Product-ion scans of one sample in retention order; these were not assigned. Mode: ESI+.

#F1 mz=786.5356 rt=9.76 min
mz | INTENSITY
----- | -----
184.075 | 1000
784.586 | 100
185.077 | 69
89.065 | 40
387.226 | 39
186.127 | 35
291.221 | 31
447.287 | 31
782.566 | 27
103.081 | 27
177.119 | 27
233.181 | 26
244.171 | 25
191.134 | 23
227.122 | 23
303.204 | 20
117.097 | 20

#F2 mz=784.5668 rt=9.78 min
mz | INTENSITY
----- | -----
184.074 | 1000
782.565 | 125
133.090 | 76
215.144 | 71
147.105 | 67
185.080 | 66
117.097 | 65
175.136 | 50
205.144 | 47
191.130 | 45
89.067 | 45
389.251 | 43
679.471 | 41
103.080 | 39
233.180 | 38
235.154 | 38
274.182 | 37
157.127 | 37
273.185 | 36
161.114 | 35
291.215 | 34
723.487 | 34
177.117 | 34
270.979 | 32
173.127 | 31
104.108 | 31
447.280 | 30
115.079 | 28

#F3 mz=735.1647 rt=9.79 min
mz | INTENSITY
----- | -----
184.074 | 1000
191.131 | 137
572.535 | 126
147.103 | 113
135.011 | 96
177.113 | 94
192.129 | 87
213.101 | 79
117.094 | 74
226.953 | 69
175.138 | 69
563.375 | 65
250.162 | 62
732.606 | 62
133.087 | 60
223.148 | 60
296.195 | 60
733.544 | 60
555.501 | 55
208.137 | 55
270.983 | 55
89.064 | 53
177.149 | 52
199.096 | 52
505.248 | 52
607.884 | 52
732.562 | 52
357.230 | 52

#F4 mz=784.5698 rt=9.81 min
mz | INTENSITY
----- | -----
184.076 | 1000
782.565 | 116
175.139 | 91
679.453 | 81
191.129 | 71
117.094 | 53
143.112 | 51
81.076 | 44
274.191 | 39
528.346 | 36
343.205 | 33
447.284 | 33
145.131 | 32
285.171 | 32
185.120 | 30
445.275 | 30
286.162 | 30
185.079 | 29
273.696 | 29
680.466 | 29
309.230 | 29
218.925 | 28
444.896 | 28
640.480 | 28
171.109 | 28
123.042 | 28
331.201 | 28
506.297 | 28

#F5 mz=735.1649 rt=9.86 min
mz | INTENSITY
----- | -----
184.072 | 1000
133.089 | 277
226.954 | 183
145.131 | 156
89.065 | 152
191.126 | 149
733.515 | 122
157.103 | 120
169.088 | 117
270.977 | 110
148.104 | 106
186.076 | 106
185.083 | 104
129.094 | 104
157.126 | 102
554.499 | 102
135.008 | 93
173.098 | 93
221.136 | 83
90.063 | 78
123.047 | 75
175.097 | 75
311.220 | 74
271.153 | 72
352.948 | 71
446.272 | 71
555.524 | 69
233.164 | 67

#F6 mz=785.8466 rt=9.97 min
mz | INTENSITY
----- | -----
184.076 | 1000
783.582 | 130
191.126 | 90
271.157 | 87
185.077 | 77
205.145 | 75
782.565 | 75
133.091 | 70
213.119 | 69
157.123 | 68
194.129 | 63
357.887 | 49
208.138 | 48
293.176 | 47
264.185 | 45
304.181 | 44
103.079 | 42
315.016 | 42
419.240 | 41
123.060 | 40
177.104 | 37
533.010 | 36
159.142 | 35
354.901 | 35
195.111 | 34
267.145 | 34
511.321 | 34
135.011 | 34

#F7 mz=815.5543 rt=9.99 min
mz | INTENSITY
----- | -----
184.074 | 1000
185.078 | 118
746.509 | 95
815.556 | 91
203.163 | 75
747.513 | 72
813.691 | 70
186.124 | 59
406.954 | 58
447.284 | 57
812.523 | 56
177.109 | 53
656.603 | 51
811.611 | 50
191.130 | 49
145.128 | 45
337.157 | 44
249.163 | 43
175.135 | 42
135.005 | 41
157.122 | 41
389.250 | 40
559.516 | 40
395.209 | 39
695.476 | 38
208.003 | 37
425.279 | 37
365.003 | 36

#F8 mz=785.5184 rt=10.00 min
mz | INTENSITY
----- | -----
184.076 | 1000
185.077 | 220
782.568 | 92
323.147 | 85
175.132 | 84
147.105 | 76
783.562 | 65
84.087 | 57
219.791 | 57
555.320 | 56
221.151 | 54
233.138 | 53
245.154 | 53
152.037 | 49
288.694 | 47
679.416 | 47
670.831 | 46
267.835 | 46
479.279 | 46
187.123 | 44
129.095 | 43
234.086 | 43
331.174 | 43
353.080 | 43
369.227 | 43
191.133 | 42
333.277 | 40
490.787 | 40

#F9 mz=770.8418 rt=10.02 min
mz | INTENSITY
----- | -----
184.075 | 1000
768.569 | 258
767.535 | 199
627.524 | 193
629.556 | 148
768.512 | 135
768.625 | 128
197.114 | 119
628.524 | 117
232.904 | 113
133.090 | 111
731.496 | 110
115.114 | 108
430.921 | 105
191.132 | 98
333.255 | 93
233.176 | 91
177.112 | 90
539.380 | 84
327.176 | 83
173.097 | 82
498.907 | 81
362.929 | 80
478.117 | 80
349.183 | 78
321.105 | 77
187.144 | 76
230.137 | 75

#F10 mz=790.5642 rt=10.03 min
mz | INTENSITY
----- | -----
184.075 | 1000
185.078 | 113
731.509 | 113
226.951 | 78
315.004 | 62
650.520 | 60
135.006 | 55
231.192 | 54
146.985 | 50
431.291 | 46
268.158 | 42
649.519 | 40
617.483 | 39
153.083 | 39
203.164 | 38
105.112 | 37
219.173 | 36
237.108 | 36
193.086 | 35
680.272 | 35
662.662 | 34
187.076 | 33
199.095 | 33
205.133 | 33
279.267 | 33
219.801 | 32
158.959 | 32
423.187 | 32

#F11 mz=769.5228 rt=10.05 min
mz | INTENSITY
----- | -----
184.072 | 1000
627.538 | 263
628.543 | 124
147.101 | 100
175.131 | 94
629.545 | 91
270.973 | 88
103.082 | 87
131.109 | 83
263.164 | 76
230.162 | 74
133.086 | 74
267.170 | 74
135.008 | 72
132.103 | 71
164.012 | 68
330.285 | 65
498.913 | 65
767.443 | 65
271.147 | 65
766.561 | 65
441.287 | 64
430.908 | 62
208.136 | 60
90.071 | 58
630.553 | 58
341.298 | 57
311.138 | 55

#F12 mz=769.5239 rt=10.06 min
mz | INTENSITY
----- | -----
184.074 | 1000
226.949 | 357
430.911 | 216
175.133 | 214
627.526 | 203
147.107 | 178
191.131 | 150
99.085 | 140
185.077 | 135
766.568 | 113
133.089 | 112
159.140 | 102
164.006 | 101
270.974 | 100
628.541 | 97
629.556 | 90
465.243 | 87
767.564 | 87
311.141 | 83
213.116 | 81
177.117 | 79
186.123 | 79
295.694 | 75
374.224 | 75
158.095 | 73
259.173 | 72
157.125 | 70
148.104 | 69

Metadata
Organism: Mus musculus
Mass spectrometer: maXis 4G
Study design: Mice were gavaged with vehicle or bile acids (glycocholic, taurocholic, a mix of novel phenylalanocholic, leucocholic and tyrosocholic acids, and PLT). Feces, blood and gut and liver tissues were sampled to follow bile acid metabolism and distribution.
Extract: methanol-water (7:3)
Material: feces
Time: time point 1
Treatment: vehicle
Dataset: Bile acids gavage experiment
